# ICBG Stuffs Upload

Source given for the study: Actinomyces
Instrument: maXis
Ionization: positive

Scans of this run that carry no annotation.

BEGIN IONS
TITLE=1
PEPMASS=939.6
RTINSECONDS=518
48.8 13
159.0 19
175.1 13
196.7 11
219.2 13
301.1 12
325.2 16
338.9 13
366.9 12
430.9 23
566.9 11
790.9 12
804.5 13
871.5 12
910.6 12
937.7 11
939.6 100
939.7 14
END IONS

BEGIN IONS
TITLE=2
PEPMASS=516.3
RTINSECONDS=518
91.0 18
158.5 18
159.0 19
163.1 27
226.9 41
249.1 23
264.9 20
287.2 22
351.2 20
371.3 28
375.3 21
397.3 26
447.3 21
472.3 18
494.2 18
514.3 19
516.3 100
516.4 23
END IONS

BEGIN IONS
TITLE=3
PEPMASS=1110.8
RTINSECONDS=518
91.0 29
137.0 25
148.3 25
159.0 22
172.1 27
226.9 100
227.0 25
228.0 23
281.0 25
362.9 45
430.9 54
466.1 25
471.6 26
498.9 25
566.9 30
664.9 23
694.8 24
776.8 23
END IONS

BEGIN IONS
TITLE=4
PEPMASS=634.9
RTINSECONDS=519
121.8 21
135.0 19
146.1 18
159.0 86
160.0 23
227.0 100
237.1 25
253.2 19
253.4 23
283.3 18
362.9 23
420.9 23
448.3 27
488.1 19
502.5 19
620.5 21
632.4 19
634.9 21
END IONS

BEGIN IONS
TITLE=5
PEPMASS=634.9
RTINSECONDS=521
45.3 14
63.1 17
74.7 15
85.7 16
118.9 17
159.0 54
208.1 13
221.1 13
227.0 100
267.2 13
290.3 13
297.1 16
421.3 16
433.2 14
495.8 13
532.4 13
590.1 13
632.4 43
END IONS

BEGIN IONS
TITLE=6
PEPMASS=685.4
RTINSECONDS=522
81.6 13
216.9 10
227.0 19
235.1 11
243.0 11
263.1 14
302.2 11
437.3 11
557.5 10
570.8 10
650.4 12
654.9 12
683.1 11
683.5 13
683.6 15
685.4 100
685.5 15
685.6 16
END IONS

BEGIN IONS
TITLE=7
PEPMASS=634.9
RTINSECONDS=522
58.5 16
67.7 12
70.1 14
91.0 24
136.1 14
159.0 48
160.0 15
179.8 12
226.9 100
240.9 12
251.1 13
549.2 15
601.4 14
602.4 13
609.1 14
615.7 15
634.8 24
634.9 13
END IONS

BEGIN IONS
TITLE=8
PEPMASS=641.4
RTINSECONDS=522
71.0 20
101.1 29
174.0 26
195.1 20
198.2 23
233.1 21
301.2 33
369.2 25
371.2 42
434.3 29
606.9 22
607.4 24
615.7 22
638.9 23
639.6 38
639.8 22
641.4 100
641.5 22
END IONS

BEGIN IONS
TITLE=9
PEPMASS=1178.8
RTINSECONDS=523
225.7 14
227.0 100
228.0 12
228.0 11
229.0 12
230.9 14
242.9 12
272.0 15
362.9 54
363.9 12
430.9 25
563.4 12
566.9 19
649.9 13
651.9 12
702.8 17
854.3 16
934.3 14
END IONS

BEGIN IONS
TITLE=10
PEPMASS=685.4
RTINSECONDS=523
56.4 7
113.5 8
115.1 8
159.0 11
226.9 9
237.2 7
324.0 7
376.2 8
501.4 7
588.4 8
595.4 8
598.1 7
619.4 7
629.5 7
666.4 7
682.5 11
683.6 11
685.4 100
END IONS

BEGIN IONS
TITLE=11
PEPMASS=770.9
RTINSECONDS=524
88.1 13
148.2 13
159.0 49
205.0 14
227.0 100
228.0 13
362.9 28
430.9 32
445.4 14
495.4 14
505.3 14
507.1 13
542.9 14
566.8 14
673.9 13
712.7 13
736.5 13
770.7 15
END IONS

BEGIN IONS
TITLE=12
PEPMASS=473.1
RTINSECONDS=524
58.5 28
64.1 27
87.8 24
111.8 33
116.1 52
140.1 30
146.1 26
172.1 100
206.1 31
227.0 24
236.0 24
242.0 23
252.1 26
257.1 22
275.2 26
289.0 25
340.2 24
473.4 33
END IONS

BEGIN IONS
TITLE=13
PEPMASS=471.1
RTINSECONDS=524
68.7 17
116.1 45
118.0 16
123.9 18
129.1 16
135.0 16
172.1 100
173.1 18
217.1 17
234.0 24
261.1 16
268.0 47
286.0 20
339.2 18
401.3 18
411.3 18
469.4 42
471.4 16
END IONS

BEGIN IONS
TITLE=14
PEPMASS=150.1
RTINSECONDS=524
52.8 21
78.9 15
96.5 12
120.1 16
121.9 10
122.1 16
122.1 18
132.8 4
133.1 23
134.1 35
134.1 21
135.1 100
136.1 15
END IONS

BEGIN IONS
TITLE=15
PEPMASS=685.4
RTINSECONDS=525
132.0 9
136.1 9
205.1 10
210.2 9
213.0 9
298.9 9
311.3 9
323.1 9
355.2 9
371.3 10
401.3 9
431.9 10
462.8 9
663.1 9
664.8 8
683.6 14
685.4 100
685.6 13
END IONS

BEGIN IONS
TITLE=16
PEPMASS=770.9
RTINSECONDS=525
55.4 12
103.9 13
108.4 11
126.8 11
159.0 44
161.0 13
226.9 100
294.9 21
305.1 11
339.7 13
343.2 11
362.9 28
368.9 11
451.9 12
678.7 12
701.4 11
767.0 13
770.7 13
END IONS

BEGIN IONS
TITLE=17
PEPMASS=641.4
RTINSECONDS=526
253.1 20
311.3 19
315.2 19
322.9 20
335.2 27
544.8 20
584.0 21
606.2 20
606.9 19
626.9 23
638.4 21
638.8 22
639.1 19
639.4 25
639.6 24
641.4 100
641.5 29
641.6 27
END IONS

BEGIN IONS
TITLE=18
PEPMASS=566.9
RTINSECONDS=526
92.0 17
101.6 19
123.0 17
135.1 24
136.9 16
141.0 17
141.4 17
159.0 67
160.0 22
226.9 100
264.2 18
298.9 22
317.2 17
334.3 17
361.1 16
431.3 17
457.4 18
564.9 21
END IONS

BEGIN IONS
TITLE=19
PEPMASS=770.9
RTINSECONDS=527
158.5 10
159.0 40
162.9 10
167.1 11
174.9 10
221.1 10
227.0 100
271.0 10
291.2 12
294.9 22
301.2 11
362.9 19
375.2 11
430.9 10
551.9 10
621.4 14
658.6 10
767.7 12
END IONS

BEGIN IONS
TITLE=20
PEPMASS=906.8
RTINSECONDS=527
52.9 14
127.8 12
136.9 14
159.0 67
226.9 100
229.0 14
259.1 13
293.2 15
294.9 13
306.2 14
344.8 12
362.9 31
407.1 14
430.9 27
471.4 13
569.1 15
576.8 15
873.1 13
END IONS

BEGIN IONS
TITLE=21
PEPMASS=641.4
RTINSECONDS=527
82.7 15
159.0 15
216.8 15
227.0 15
264.1 16
283.3 22
371.2 18
385.2 17
412.7 17
443.8 16
573.4 15
624.4 17
639.4 16
639.8 19
641.2 16
641.4 100
641.6 28
641.8 16
END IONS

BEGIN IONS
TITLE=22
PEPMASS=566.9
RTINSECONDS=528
56.2 22
91.0 23
153.1 22
159.0 71
163.1 25
186.5 24
205.1 22
227.0 100
228.0 28
290.2 25
298.9 22
401.1 23
439.2 22
496.3 25
527.4 26
546.3 25
563.4 38
564.3 22
END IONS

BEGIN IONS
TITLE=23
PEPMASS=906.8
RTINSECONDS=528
159.0 22
160.0 7
226.9 100
258.0 6
295.9 6
362.9 17
363.9 7
381.3 7
385.2 6
423.9 6
430.9 14
437.2 7
498.9 9
538.8 7
638.9 7
703.2 6
737.4 10
836.6 6
END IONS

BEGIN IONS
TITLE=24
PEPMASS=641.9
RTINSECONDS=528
52.5 33
114.7 37
149.6 35
151.1 33
227.0 54
293.2 33
307.1 29
307.1 33
371.2 87
411.5 35
439.1 49
598.4 28
604.4 30
620.1 31
639.4 35
640.4 30
641.6 43
641.9 100
END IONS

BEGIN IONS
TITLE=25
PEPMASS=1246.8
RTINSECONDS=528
131.0 40
186.5 40
193.8 35
196.5 40
226.9 100
294.9 37
362.9 77
363.0 33
365.6 36
367.9 36
498.9 57
634.9 56
702.8 77
754.8 37
774.7 36
778.8 35
825.8 32
917.2 33
END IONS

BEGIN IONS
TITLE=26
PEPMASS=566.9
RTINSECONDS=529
142.1 28
159.0 79
173.0 20
192.3 22
217.1 20
223.2 24
226.9 100
227.0 29
230.9 22
248.9 24
301.2 21
361.2 26
366.9 23
425.3 21
452.3 27
485.4 21
497.4 22
563.9 25
END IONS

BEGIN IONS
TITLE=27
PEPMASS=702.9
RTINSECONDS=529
64.9 14
91.0 12
135.1 11
159.0 62
169.1 12
226.9 100
240.9 11
277.2 12
362.9 22
430.9 13
437.2 13
524.8 12
670.5 12
699.5 12
699.6 16
700.1 11
700.5 11
702.6 13
END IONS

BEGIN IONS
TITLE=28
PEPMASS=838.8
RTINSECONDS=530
140.6 11
159.0 15
179.2 12
227.0 100
244.0 12
276.2 11
312.0 10
362.9 23
367.2 11
381.9 11
430.9 23
456.9 21
501.4 12
524.1 11
607.5 11
740.7 10
773.6 11
836.7 15
END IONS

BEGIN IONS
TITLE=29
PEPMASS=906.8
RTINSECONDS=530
64.6 14
70.9 13
159.0 28
217.1 10
226.9 100
227.9 20
294.9 24
336.9 11
362.9 47
430.9 36
459.3 11
592.5 10
749.7 10
846.5 11
858.5 11
864.8 11
874.1 12
904.5 10
END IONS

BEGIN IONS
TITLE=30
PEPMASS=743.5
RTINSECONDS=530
101.1 32
119.1 39
133.1 72
142.1 34
145.1 37
150.1 32
155.1 33
157.1 71
158.1 36
165.2 32
171.1 100
179.1 37
183.1 49
185.1 52
211.1 41
226.9 32
430.9 31
605.4 33
END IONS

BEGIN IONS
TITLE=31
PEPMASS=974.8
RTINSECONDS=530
49.1 12
159.0 28
177.3 12
199.2 13
227.0 100
227.1 14
237.1 16
242.9 19
259.1 15
301.1 14
309.1 12
359.2 12
362.9 37
366.9 19
425.2 13
430.9 47
498.9 25
542.8 13
END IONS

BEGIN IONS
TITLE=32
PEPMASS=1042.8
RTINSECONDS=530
134.9 22
144.0 24
159.0 39
175.9 22
223.2 23
226.9 100
294.9 34
307.1 21
322.3 23
362.9 79
430.9 53
446.3 22
477.2 23
498.9 25
499.9 33
668.8 27
751.6 21
811.9 21
END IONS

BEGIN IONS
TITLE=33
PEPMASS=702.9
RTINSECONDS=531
71.2 10
125.2 10
159.0 37
185.4 12
203.1 15
223.8 11
226.9 100
228.0 12
235.1 11
289.2 13
304.2 10
364.9 12
402.8 11
420.3 14
445.3 11
671.4 10
682.4 13
699.5 12
END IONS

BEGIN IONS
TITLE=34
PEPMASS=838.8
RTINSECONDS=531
53.3 11
69.3 12
117.7 10
159.0 39
160.0 10
173.1 10
226.9 100
294.9 29
362.9 24
363.0 15
363.9 11
403.4 10
430.9 20
561.6 10
597.4 11
737.9 10
765.7 10
773.5 10
END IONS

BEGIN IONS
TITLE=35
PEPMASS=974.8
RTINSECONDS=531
73.3 13
159.0 17
182.9 11
226.9 100
352.9 12
362.9 55
363.9 17
410.9 11
430.9 48
456.9 12
466.2 11
500.4 12
566.8 12
600.9 12
635.2 11
729.8 12
861.6 11
906.6 13
END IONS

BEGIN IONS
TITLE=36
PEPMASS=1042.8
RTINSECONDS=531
75.3 15
85.9 17
159.0 69
171.3 14
206.4 16
225.6 17
227.0 100
228.0 16
298.9 15
321.3 14
362.9 17
430.9 38
498.9 15
498.9 16
552.4 15
566.9 15
685.4 30
806.9 19
END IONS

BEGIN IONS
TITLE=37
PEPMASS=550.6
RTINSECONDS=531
67.5 13
119.8 12
121.1 18
141.0 12
182.1 12
196.0 13
197.1 14
213.1 14
235.0 12
296.3 13
299.3 16
318.2 12
350.3 14
395.2 12
486.8 14
546.4 13
547.9 13
550.6 100
END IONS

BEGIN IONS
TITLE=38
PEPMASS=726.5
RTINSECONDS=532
79.6 9
155.1 10
157.1 11
158.1 10
173.1 10
370.9 9
373.2 10
476.9 10
685.4 100
686.4 39
687.4 15
688.4 14
693.8 10
702.1 10
703.5 11
707.5 9
723.5 11
726.2 10
END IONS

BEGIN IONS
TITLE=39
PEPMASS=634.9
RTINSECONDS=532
62.5 13
91.0 13
123.1 12
127.1 13
155.4 13
159.0 85
160.0 13
180.9 17
227.0 100
228.0 17
281.1 13
291.1 12
443.4 13
571.4 14
611.7 16
633.1 13
633.1 41
635.1 18
END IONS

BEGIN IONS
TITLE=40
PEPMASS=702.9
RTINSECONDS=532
88.3 12
116.4 12
159.0 50
162.9 12
164.0 14
227.0 100
249.1 12
281.6 12
294.9 19
362.9 14
445.3 12
501.3 15
539.4 13
617.2 14
661.4 12
699.6 12
699.7 13
702.5 19
END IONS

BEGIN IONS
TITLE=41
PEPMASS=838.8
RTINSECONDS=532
65.3 11
91.0 11
123.0 9
157.0 9
159.0 20
182.2 11
192.7 9
227.0 100
227.0 11
227.2 9
294.9 16
362.9 26
369.2 9
430.9 21
431.0 9
747.8 9
838.6 11
839.1 9
END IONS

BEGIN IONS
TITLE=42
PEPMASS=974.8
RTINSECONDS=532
52.2 13
107.7 14
123.7 14
154.3 14
159.0 23
226.9 100
227.4 16
231.9 14
282.1 14
322.6 13
325.1 15
362.9 22
369.1 13
420.2 13
430.9 36
568.8 13
571.9 17
708.8 13
END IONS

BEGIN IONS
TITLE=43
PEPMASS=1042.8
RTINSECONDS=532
46.3 28
159.0 32
216.9 22
226.5 20
227.0 100
281.2 22
362.9 45
366.3 24
372.2 20
403.8 24
430.9 58
489.4 20
494.2 20
498.9 26
529.3 19
565.4 19
566.9 31
685.5 22
END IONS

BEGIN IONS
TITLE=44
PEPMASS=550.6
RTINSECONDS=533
161.1 15
184.9 16
225.1 15
261.0 19
270.3 19
275.3 12
299.4 18
350.8 20
366.9 14
371.1 11
391.1 13
489.4 13
494.2 18
547.4 15
548.9 18
550.5 17
550.6 100
550.8 18
END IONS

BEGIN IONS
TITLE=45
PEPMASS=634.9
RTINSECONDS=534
49.4 15
91.0 16
101.8 15
111.0 18
131.3 18
159.0 100
162.0 16
195.1 16
227.0 90
227.0 17
230.9 16
277.1 17
283.3 19
309.3 15
574.2 19
619.4 17
633.2 21
634.7 17
END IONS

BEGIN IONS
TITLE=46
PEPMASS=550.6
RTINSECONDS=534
135.1 20
148.1 16
187.1 26
235.1 17
244.9 19
279.2 17
282.1 17
299.3 38
351.2 18
352.8 16
483.3 16
491.3 16
495.2 20
511.4 18
514.4 18
548.3 18
550.6 100
550.9 18
END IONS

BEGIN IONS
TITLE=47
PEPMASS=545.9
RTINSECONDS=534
135.0 31
230.9 29
320.9 35
330.2 25
339.1 27
345.2 30
345.2 27
362.2 25
418.2 29
429.3 27
436.8 25
473.3 25
478.8 27
514.3 25
524.9 25
525.4 32
545.5 30
545.9 100
END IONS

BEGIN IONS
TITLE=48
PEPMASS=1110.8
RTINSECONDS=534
187.0 13
226.9 100
228.0 21
242.9 12
294.9 18
319.0 16
362.9 18
430.2 15
430.9 40
431.0 13
448.9 12
465.2 19
473.8 12
491.4 14
566.9 21
589.4 12
843.1 13
1107.9 12
END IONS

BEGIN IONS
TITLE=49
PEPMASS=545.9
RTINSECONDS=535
100.8 14
133.8 17
135.0 20
155.1 13
189.0 15
222.9 14
230.9 17
247.1 15
275.1 20
298.4 14
317.2 13
345.1 13
511.3 13
524.3 14
524.8 15
543.3 14
543.4 14
545.9 100
END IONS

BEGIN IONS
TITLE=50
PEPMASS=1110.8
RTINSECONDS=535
159.0 28
226.9 100
228.0 17
280.2 16
347.3 15
403.3 16
425.4 14
430.9 50
440.9 16
445.4 25
498.9 25
539.0 17
566.9 24
592.8 15
620.4 17
639.8 19
686.4 19
876.7 14
END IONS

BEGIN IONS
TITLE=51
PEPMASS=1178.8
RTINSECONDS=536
74.8 27
99.1 32
154.2 27
159.0 60
180.8 38
216.9 38
227.0 100
228.0 38
243.9 27
355.3 31
362.9 72
430.9 80
498.9 32
566.9 36
634.9 35
811.8 29
853.2 32
934.4 30
END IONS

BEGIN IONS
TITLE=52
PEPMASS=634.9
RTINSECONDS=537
45.3 13
81.1 14
109.8 12
159.0 37
218.0 11
227.0 100
227.9 19
237.5 13
257.1 14
299.1 14
309.3 12
311.3 14
338.9 14
363.2 11
371.2 18
385.3 14
389.4 12
501.5 13
END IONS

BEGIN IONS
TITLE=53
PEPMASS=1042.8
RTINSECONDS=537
96.9 25
159.0 52
176.0 23
226.9 100
242.9 20
362.9 63
363.9 27
365.1 24
365.2 20
384.2 22
430.3 20
430.9 63
498.9 31
544.3 23
676.9 20
703.1 25
710.9 24
976.6 20
END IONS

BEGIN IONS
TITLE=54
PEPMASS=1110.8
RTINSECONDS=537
91.0 15
110.7 15
115.7 18
133.0 20
159.0 25
227.0 100
294.9 39
331.2 15
362.9 28
430.9 35
467.2 18
490.3 18
525.9 15
566.9 21
634.9 16
635.4 15
777.7 19
796.9 15
END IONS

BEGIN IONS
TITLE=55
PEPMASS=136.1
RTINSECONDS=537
49.0 40
52.4 40
75.5 32
85.1 9
120.1 100
121.1 93
122.1 35
END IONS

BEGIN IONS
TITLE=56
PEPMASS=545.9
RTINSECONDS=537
99.1 28
108.0 35
135.0 33
139.3 25
203.0 34
266.6 28
267.2 27
298.3 39
345.1 29
345.2 33
366.9 28
391.3 26
417.2 26
524.9 26
543.4 38
543.5 38
544.3 26
545.9 100
END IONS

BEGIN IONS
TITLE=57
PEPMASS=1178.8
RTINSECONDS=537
65.4 21
159.0 20
226.9 100
227.0 51
294.9 17
295.9 16
320.9 17
362.9 49
430.9 34
498.9 50
521.4 24
566.9 31
570.9 18
655.4 17
770.8 18
777.8 19
1051.8 20
1140.7 18
END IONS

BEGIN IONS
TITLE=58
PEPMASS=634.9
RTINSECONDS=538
91.1 9
109.8 11
153.1 13
159.0 46
160.3 9
162.9 9
203.0 10
226.5 9
227.0 100
283.3 8
289.3 9
388.9 9
597.9 9
614.1 11
632.3 9
634.7 10
634.9 12
635.1 11
END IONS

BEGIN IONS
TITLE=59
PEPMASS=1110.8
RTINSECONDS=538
46.1 21
53.0 18
159.0 19
166.9 18
171.8 18
186.7 22
227.0 100
295.9 17
362.9 37
388.9 19
418.4 17
427.2 21
430.9 42
436.9 18
498.9 22
543.5 18
768.8 18
932.7 24
END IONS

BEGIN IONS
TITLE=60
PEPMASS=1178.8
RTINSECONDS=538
159.0 39
171.4 33
174.9 45
219.9 35
227.0 100
294.9 54
320.9 36
362.9 44
430.9 48
448.6 33
498.9 50
552.2 33
566.9 52
567.9 33
634.9 41
820.0 32
850.7 34
1178.8 38
END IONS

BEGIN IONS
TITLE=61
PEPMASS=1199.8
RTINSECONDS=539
46.4 29
52.5 35
92.1 32
159.0 45
226.9 100
228.0 44
241.1 31
242.9 35
311.9 35
460.9 32
461.4 29
530.1 37
850.5 35
910.5 34
1029.8 29
1086.4 32
1199.8 86
1200.1 34
END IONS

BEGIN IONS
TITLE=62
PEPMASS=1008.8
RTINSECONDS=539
135.0 23
151.2 21
159.0 43
221.1 19
227.0 100
289.2 23
291.9 20
309.1 23
362.9 39
369.8 23
399.2 21
408.9 24
430.9 76
488.8 24
497.7 22
671.8 22
772.7 19
920.5 21
END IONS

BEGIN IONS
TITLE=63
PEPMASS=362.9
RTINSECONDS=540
60.7 4
91.0 6
159.0 100
193.1 20
226.9 26
250.1 19
294.1 11
305.1 23
305.2 12
307.2 13
347.2 12
361.2 14
361.3 11
END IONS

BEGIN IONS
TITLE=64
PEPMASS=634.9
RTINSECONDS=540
86.2 10
120.0 10
123.9 13
159.0 44
160.0 12
171.8 10
226.9 100
227.5 11
228.0 10
248.1 11
293.2 10
297.3 10
302.2 10
334.9 10
431.3 10
434.9 12
617.9 11
635.1 11
END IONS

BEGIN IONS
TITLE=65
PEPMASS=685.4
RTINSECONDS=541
47.2 8
139.1 8
159.0 10
164.9 8
227.0 18
228.0 9
230.8 8
289.1 8
321.2 8
344.2 9
366.9 8
417.3 8
421.9 8
629.5 8
641.3 9
683.4 12
685.4 100
685.5 11
END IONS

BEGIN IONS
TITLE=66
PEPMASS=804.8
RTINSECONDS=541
56.4 22
112.5 24
137.1 23
159.0 43
165.1 21
227.0 100
229.0 23
267.2 23
298.4 25
329.2 28
362.9 36
430.9 27
528.5 22
652.8 24
660.9 22
705.6 22
771.5 22
784.2 29
END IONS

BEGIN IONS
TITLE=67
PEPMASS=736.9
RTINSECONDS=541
158.6 21
159.0 22
174.9 19
181.0 25
202.0 23
226.9 100
230.9 22
274.2 22
275.2 22
323.9 21
329.2 31
362.9 24
374.2 21
423.2 20
604.9 22
664.4 22
684.4 26
702.5 21
END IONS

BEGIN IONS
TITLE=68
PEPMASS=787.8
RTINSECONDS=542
68.7 36
100.8 46
122.1 34
131.1 34
158.9 39
160.3 36
174.9 37
227.0 100
243.9 40
252.9 34
316.8 39
367.2 35
394.4 36
421.9 37
677.4 44
743.0 40
757.5 42
784.5 40
END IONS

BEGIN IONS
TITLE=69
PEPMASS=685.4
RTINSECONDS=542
121.1 9
159.0 13
195.1 8
208.9 8
249.1 8
255.2 7
292.1 7
334.9 7
335.2 8
359.0 8
359.2 8
549.4 7
595.4 8
606.9 8
617.8 8
683.6 11
685.4 100
685.6 8
END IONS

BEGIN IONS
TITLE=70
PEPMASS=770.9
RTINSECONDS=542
47.4 8
113.6 9
154.2 8
159.0 31
166.1 8
227.0 100
228.0 12
240.9 9
261.1 8
294.9 10
336.9 10
362.9 30
363.9 12
389.1 8
411.0 9
446.3 9
501.3 8
770.7 10
END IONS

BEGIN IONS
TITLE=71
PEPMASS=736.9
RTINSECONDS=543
123.9 17
148.6 17
159.0 37
226.9 100
228.9 19
230.9 17
311.3 16
362.9 26
388.9 16
430.9 21
437.2 21
499.4 15
682.4 17
698.5 18
701.5 16
723.6 15
735.2 16
736.5 22
END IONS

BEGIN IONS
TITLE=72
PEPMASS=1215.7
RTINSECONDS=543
75.8 17
159.0 23
163.1 13
164.6 13
227.0 38
395.2 16
566.9 15
617.5 15
669.1 14
697.5 14
779.6 14
887.4 15
897.7 15
915.8 14
940.0 14
1215.7 100
1215.8 16
1215.8 19
END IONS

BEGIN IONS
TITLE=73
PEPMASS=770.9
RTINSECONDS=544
80.3 5
97.4 7
139.1 6
143.1 6
159.0 38
222.5 7
227.0 100
236.4 6
286.1 6
293.1 6
293.2 6
294.9 11
303.2 6
356.8 6
362.9 16
502.9 6
768.6 7
768.7 7
END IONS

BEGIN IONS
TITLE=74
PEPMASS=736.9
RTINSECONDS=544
113.0 52
123.0 30
159.0 94
222.0 28
227.0 100
230.9 32
243.9 26
253.9 35
329.2 30
331.2 32
362.9 39
397.1 31
668.5 26
710.8 31
711.2 27
713.5 29
733.5 27
736.5 26
END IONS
